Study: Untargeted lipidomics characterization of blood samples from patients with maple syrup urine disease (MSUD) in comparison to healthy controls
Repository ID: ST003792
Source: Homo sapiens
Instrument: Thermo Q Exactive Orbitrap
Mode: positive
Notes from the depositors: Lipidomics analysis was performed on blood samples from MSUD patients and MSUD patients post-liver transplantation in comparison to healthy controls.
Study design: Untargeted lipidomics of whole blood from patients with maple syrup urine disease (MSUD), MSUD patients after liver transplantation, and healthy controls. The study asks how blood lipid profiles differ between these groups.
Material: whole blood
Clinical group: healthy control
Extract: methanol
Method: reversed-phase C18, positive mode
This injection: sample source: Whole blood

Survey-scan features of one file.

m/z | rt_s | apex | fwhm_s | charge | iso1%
817.7067 | 284 | 1.8e4 | 12 | - | -
171.0654 | 284 | 1.8e4 | 8 | - | -
256.1843 | 286 | 1.4e5 | 45 | - | -
340.1241 | 286 | 1.1e5 | 8 | - | -
360.1502 | 286 | 1.1e5 | 7 | - | -
332.3313 | 286 | 7.7e4 | 9 | - | -
430.3893 | 286 | 5.9e4 | 13 | - | -
304.3000 | 286 | 5.5e4 | 8 | - | -
402.3579 | 286 | 4.9e4 | 7 | - | -
212.1968 | 286 | 3.5e4 | 51 | - | -
326.3782 | 286 | 3.4e4 | 45 | - | -
591.3876 | 286 | 3.2e4 | 14 | - | -
146.1540 | 286 | 3.2e4 | 68 | - | -
635.4132 | 286 | 2.9e4 | 33 | - | -
158.1734 | 286 | 2.8e4 | 31 | - | -
550.6287 | 286 | 2.5e4 | 55 | - | -
184.0821 | 287 | 2.2e5 | 7 | - | -
235.2382 | 287 | 1.6e5 | 7 | - | -
139.9880 | 287 | 1.4e5 | 7 | - | -
361.0533 | 287 | 1.3e5 | 8 | - | -
365.1059 | 287 | 1.3e5 | 7 | - | -
200.9968 | 287 | 1.2e5 | 5 | - | -
181.0146 | 287 | 1.1e5 | 7 | - | -
284.3313 | 287 | 1.1e5 | 7 | - | -
249.2538 | 287 | 1.0e5 | 5 | - | -
200.0596 | 287 | 1.0e5 | 7 | - | -
260.1173 | 287 | 7.9e4 | 7 | - | -
219.0906 | 287 | 7.1e4 | 5 | - | -
150.1279 | 287 | 6.0e4 | 12 | - | -
141.9835 | 287 | 5.7e4 | 5 | - | -
202.0926 | 287 | 5.3e4 | 8 | - | -
218.0324 | 287 | 4.9e4 | 5 | - | -
279.1482 | 287 | 4.7e4 | 5 | - | -
199.9992 | 287 | 4.4e4 | 7 | - | -
262.1500 | 287 | 4.4e4 | 43 | - | -
487.3610 | 287 | 4.3e4 | 7 | - | -
263.1342 | 287 | 4.1e4 | 5 | - | -
265.1684 | 287 | 3.7e4 | 5 | - | -
370.3683 | 287 | 3.6e4 | 13 | - | -
547.3608 | 287 | 3.1e4 | 39 | - | -
245.1385 | 287 | 3.1e4 | 67 | - | -
808.5846 | 287 | 3.0e4 | 7 | - | -
679.4392 | 287 | 2.5e4 | 9 | - | -
206.1025 | 287 | 2.3e4 | 18 | - | -
806.5689 | 287 | 2.2e4 | 16 | - | -
368.4254 | 288 | 1.0e5 | 9 | 1 | 30
339.1402 | 288 | 8.2e4 | 5 | - | -
342.3370 | 288 | 6.9e4 | 8 | - | -
366.3369 | 288 | 5.9e4 | 8 | - | -
164.1283 | 288 | 5.5e4 | 12 | - | -
443.3344 | 288 | 5.2e4 | 7 | - | -
225.1085 | 288 | 4.9e4 | 5 | - | -
129.1025 | 288 | 3.2e4 | 5 | - | -
368.3527 | 288 | 3.1e4 | 7 | - | -
340.3938 | 288 | 2.5e4 | 5 | - | -
387.1369 | 288 | 2.5e4 | 5 | - | -
390.3369 | 288 | 2.1e4 | 5 | - | -
329.1938 | 288 | 1.6e4 | 8 | - | -
146.1653 | 289 | 2.4e5 | 5 | - | -
350.0155 | 289 | 1.9e5 | 7 | - | -
145.0973 | 289 | 1.4e5 | 4 | - | -
233.1498 | 289 | 1.3e5 | 4 | - | -
349.0180 | 289 | 1.2e5 | 8 | - | -
227.2233 | 289 | 8.8e4 | 7 | - | -
158.1653 | 289 | 5.5e4 | 7 | - | -
370.9999 | 289 | 3.2e4 | 4 | - | -
780.5893 | 289 | 3.2e4 | 7 | - | -
399.3085 | 289 | 3.2e4 | 5 | - | -
305.1572 | 289 | 2.6e4 | 7 | - | -
766.5370 | 289 | 2.1e4 | 12 | - | -
261.1310 | 291 | 1.4e5 | 8 | - | -
133.1337 | 291 | 4.7e4 | 5 | - | -
984.5575 | 292 | 4.2e4 | 7 | - | -
778.5747 | 292 | 2.5e4 | 5 | - | -
1047.4965 | 293 | 1.5e4 | 5 | - | -
